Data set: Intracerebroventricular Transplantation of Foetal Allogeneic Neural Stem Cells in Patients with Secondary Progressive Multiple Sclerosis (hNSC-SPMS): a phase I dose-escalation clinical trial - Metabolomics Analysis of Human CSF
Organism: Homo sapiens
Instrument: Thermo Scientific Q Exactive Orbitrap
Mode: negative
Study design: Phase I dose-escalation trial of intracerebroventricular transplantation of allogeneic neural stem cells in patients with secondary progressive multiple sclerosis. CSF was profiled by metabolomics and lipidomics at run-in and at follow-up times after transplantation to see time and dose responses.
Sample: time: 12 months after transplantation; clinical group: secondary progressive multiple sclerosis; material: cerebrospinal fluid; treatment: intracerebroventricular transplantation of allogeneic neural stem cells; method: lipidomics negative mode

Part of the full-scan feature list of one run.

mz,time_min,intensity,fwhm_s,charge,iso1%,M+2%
210.0664,3.62,7.6e3,3,-,-,-
471.3002,3.63,9.6e3,13,-,-,-
215.1288,3.63,9.5e3,13,-,-,-
236.9713,3.63,9.2e3,10,-,-,-
177.0663,3.64,7.6e3,7,-,-,-
145.0860,3.65,9.3e3,11,-,-,-
194.1182,3.65,8.7e3,6,-,-,-
281.1875,3.65,8.5e3,5,-,-,-
222.6786,3.66,1.2e4,3,-,-,-
254.2210,3.66,7.4e3,3,-,-,-
655.5530,3.66,2.0e4,5,1,47,-
279.2334,3.66,9.6e3,18,-,-,-
175.0870,3.66,8.2e3,6,-,-,-
208.9608,3.66,7.9e3,4,-,-,-
154.9329,3.66,7.8e3,17,-,-,-
168.0771,3.66,7.6e3,3,-,-,-
243.1603,3.66,7.2e3,5,-,-,-
231.0905,3.66,6.8e3,3,-,-,-
617.4833,3.67,5.2e4,15,1,44,19
171.1132,3.67,2.8e4,77,-,-,-
605.4469,3.67,1.5e4,13,-,-,-
756.5302,3.67,1.2e4,10,-,-,-
207.0876,3.67,1.1e4,8,-,-,-
140.0819,3.67,8.0e3,14,-,-,-
156.1021,3.68,1.3e4,75,-,-,-
214.1084,3.68,9.9e3,39,-,-,-
171.0657,3.68,9.3e3,9,-,-,-
201.1129,3.68,7.6e3,3,-,-,-
198.1244,3.69,1.0e4,12,-,-,-
195.9328,3.69,9.5e3,13,-,-,-
239.1589,3.69,7.1e3,4,-,-,-
155.0705,3.70,9.1e3,3,-,-,-
468.2894,3.70,8.2e3,27,-,-,-
208.0976,3.70,8.8e3,6,-,-,-
425.3643,3.70,8.3e3,3,-,-,-
701.5433,3.71,5.6e4,15,1,61,24
757.5267,3.71,1.0e4,6,-,-,-
683.5845,3.72,2.0e4,3,-,-,-
755.5279,3.72,1.8e4,13,-,-,-
779.5728,3.72,1.1e4,7,-,-,-
748.5490,3.73,1.7e4,20,-,-,-
783.5496,3.73,1.4e4,15,-,-,-
197.1179,3.73,9.0e3,6,-,-,-
204.1238,3.73,7.2e3,5,-,-,-
438.8286,3.74,6.7e3,7,-,-,-
572.1127,3.74,1.2e4,42,-,-,-
171.0142,3.74,6.5e3,4,-,-,-
159.9781,3.74,6.3e3,3,-,-,-
782.5474,3.75,1.8e4,17,-,-,-
646.1321,3.75,1.1e4,13,-,-,-
473.2187,3.75,8.9e3,3,-,-,-
832.6787,3.75,8.8e3,3,-,-,-
340.2037,3.76,9.6e3,17,-,-,-
656.1594,3.76,9.4e3,4,-,-,-
224.0321,3.76,6.7e4,11,-,-,-
704.5693,3.76,6.4e4,15,1,51,20
764.5357,3.76,1.2e4,12,-,-,-
673.5638,3.76,1.2e4,11,-,-,-
464.2377,3.76,1.0e4,14,-,-,-
674.5680,3.76,8.9e3,7,-,-,-
306.2008,3.76,8.0e3,4,-,-,-
194.0818,3.76,7.9e3,11,-,-,-
195.9326,3.76,7.4e3,4,-,-,-
161.9128,3.76,7.4e3,8,-,-,-
215.0926,3.76,7.3e3,4,-,-,-
749.5471,3.77,9.8e3,6,-,-,-
232.1554,3.77,7.8e3,2,-,-,-
761.5616,3.78,6.9e4,16,1,67,36
747.5468,3.79,2.7e4,15,-,-,-
171.0657,3.79,9.6e3,36,-,-,-
391.1919,3.79,6.7e3,3,-,-,-
704.5992,3.79,2.6e4,13,-,-,-
485.0041,3.79,1.0e4,6,-,-,-
231.1432,3.79,8.6e3,12,-,-,-
554.3469,3.79,8.4e3,3,-,-,-
259.1220,3.79,7.7e3,4,-,-,-
548.4255,3.79,7.5e3,3,-,-,-
715.6111,3.80,9.3e4,17,-,-,-
223.3766,3.80,1.7e4,5,-,-,-
408.2684,3.80,1.3e4,76,-,-,-
236.9853,3.80,1.0e4,11,-,-,-
128.0341,3.80,7.9e3,4,-,-,-
302.1978,3.80,7.7e3,4,-,-,-
845.6379,3.81,1.4e4,13,1,76,-
257.1760,3.81,9.9e3,6,-,-,-
738.5198,3.82,8.8e3,6,-,-,-
201.1129,3.82,8.7e3,4,-,-,-
716.6139,3.82,5.1e4,17,1,36,-
535.4121,3.82,1.0e4,3,-,-,-
832.6787,3.82,9.6e3,6,-,-,-
510.1193,3.82,9.5e3,12,-,-,-
327.1928,3.82,7.1e3,3,-,-,-
497.1679,3.83,9.0e3,12,-,-,-
448.0650,3.83,8.9e3,21,-,-,-
199.0973,3.83,8.9e3,19,-,-,-
231.0904,3.83,6.6e3,4,-,-,-
243.1603,3.84,9.2e3,4,-,-,-
567.0066,3.84,8.5e3,6,-,-,-
175.0969,3.84,8.0e3,10,-,-,-
204.1238,3.84,7.4e3,8,-,-,-
167.1182,3.84,6.0e3,3,-,-,-
391.3162,3.85,8.3e3,12,-,-,-
786.6741,3.86,7.8e4,19,-,-,-
859.7084,3.86,2.0e4,19,-,-,-
285.2712,3.86,1.2e4,94,-,-,-
262.1564,3.86,1.1e4,12,-,-,-
197.1179,3.86,8.9e3,14,-,-,-
195.9327,3.86,6.7e3,3,-,-,-
848.6674,3.86,1.6e4,23,1,69,-
831.6769,3.86,1.3e4,16,-,-,-
431.0331,3.86,1.0e4,13,-,-,-
455.1661,3.86,9.7e3,11,-,-,-
142.0499,3.86,9.7e3,26,-,-,-
189.1127,3.86,9.2e3,3,-,-,-
845.6922,3.86,9.2e3,13,-,-,-
243.1796,3.86,9.0e3,9,-,-,-
189.9791,3.86,9.0e3,4,-,-,-
196.8423,3.86,8.9e3,6,-,-,-
691.5658,3.87,1.2e4,10,-,-,-
195.0771,3.87,9.7e3,22,-,-,-
656.1592,3.87,7.5e3,6,-,-,-
787.6742,3.88,3.4e4,18,-,-,-
188.0923,3.88,1.0e4,7,-,-,-
585.2860,3.88,9.1e3,4,-,-,-
473.2188,3.88,8.2e3,6,-,-,-
160.0607,3.88,7.0e3,3,-,-,-
822.6508,3.89,1.4e4,17,1,78,-
307.1949,3.89,9.7e3,12,-,-,-
208.0976,3.89,9.6e3,2,-,-,-
554.3466,3.89,8.5e3,2,-,-,-
155.0704,3.89,7.7e3,4,-,-,-
286.2029,3.89,6.2e3,3,-,-,-
403.0006,3.89,9.6e3,19,-,-,-
196.1087,3.89,9.1e3,6,-,-,-
956.8634,3.89,8.8e3,4,-,-,-
194.1181,3.89,8.8e3,5,-,-,-
274.1666,3.89,7.8e3,8,-,-,-
418.1961,3.89,7.7e3,7,-,-,-
860.7108,3.90,1.5e4,20,-,-,-
202.0982,3.90,8.2e3,10,-,-,-
265.9474,3.90,8.2e3,11,-,-,-
245.1509,3.90,7.4e3,3,-,-,-
788.6738,3.91,1.3e4,18,-,-,-
821.6483,3.91,2.1e4,14,-,-,-
773.6351,3.91,2.0e4,19,1,75,-
905.6594,3.91,1.2e4,16,-,-,-
231.1432,3.91,1.0e4,22,-,-,-
182.0929,3.91,9.1e3,15,-,-,-
255.1718,3.91,8.2e3,8,-,-,-
212.0927,3.91,7.7e3,3,-,-,-
535.4117,3.92,1.1e4,3,-,-,-
279.1721,3.92,9.5e3,3,-,-,-
250.1451,3.92,7.3e3,9,-,-,-
1028.8993,3.93,9.9e3,15,-,-,-
1073.8473,3.93,6.6e3,4,-,-,-
438.1773,3.93,6.6e3,3,-,-,-
223.3767,3.94,1.5e4,7,-,-,-
215.1287,3.94,9.6e3,14,-,-,-
142.0863,3.95,9.0e3,5,-,-,-
729.1792,3.95,8.3e3,7,-,-,-
192.0774,3.95,6.9e3,5,-,-,-
846.6945,3.95,6.5e3,3,-,-,-
175.0870,3.95,8.4e3,7,-,-,-
832.6783,3.95,8.0e3,4,-,-,-
251.1405,3.95,7.4e3,3,-,-,-
365.2189,3.96,9.8e3,13,-,-,-
194.1182,3.96,7.8e3,4,-,-,-
196.8423,3.96,6.9e3,5,-,-,-
196.1087,3.97,1.1e4,8,-,-,-
597.1003,3.97,1.0e4,23,-,-,-
1013.8801,3.97,8.4e3,3,-,-,-
294.1828,3.97,8.0e3,6,-,-,-
669.1209,3.97,8.6e3,4,-,-,-
155.0705,3.97,8.2e3,3,-,-,-
131.0702,3.98,1.1e4,49,-,-,-
503.2029,3.98,1.1e4,19,-,-,-
152.0820,3.98,9.4e3,29,-,-,-
239.1589,3.98,8.9e3,7,-,-,-
279.2334,3.98,8.7e3,3,-,-,-
231.0905,3.98,8.1e3,2,-,-,-
179.0561,3.98,6.7e3,2,-,-,-
929.7687,3.99,1.1e4,6,-,-,-
202.1445,3.99,7.2e3,4,-,-,-
1013.8250,4.00,7.9e3,4,-,-,-
719.1499,4.00,7.7e3,6,-,-,-
194.0818,4.00,7.2e3,11,-,-,-
235.1452,4.00,8.9e3,6,-,-,-
1000.8658,4.00,8.8e3,3,-,-,-
478.2944,4.00,8.4e3,3,-,-,-
225.1496,4.00,8.3e3,2,-,-,-
205.9616,4.00,7.7e3,3,-,-,-
212.0926,4.00,7.3e3,9,-,-,-
207.0876,4.00,7.1e3,4,-,-,-
330.2918,4.01,9.8e3,23,-,-,-
279.1639,4.01,9.1e3,7,-,-,-
300.1822,4.01,8.6e3,4,-,-,-
175.1333,4.02,6.9e3,6,-,-,-
747.1371,4.02,9.9e3,4,-,-,-
646.1318,4.02,8.9e3,5,-,-,-
643.5767,4.02,8.3e3,6,-,-,-
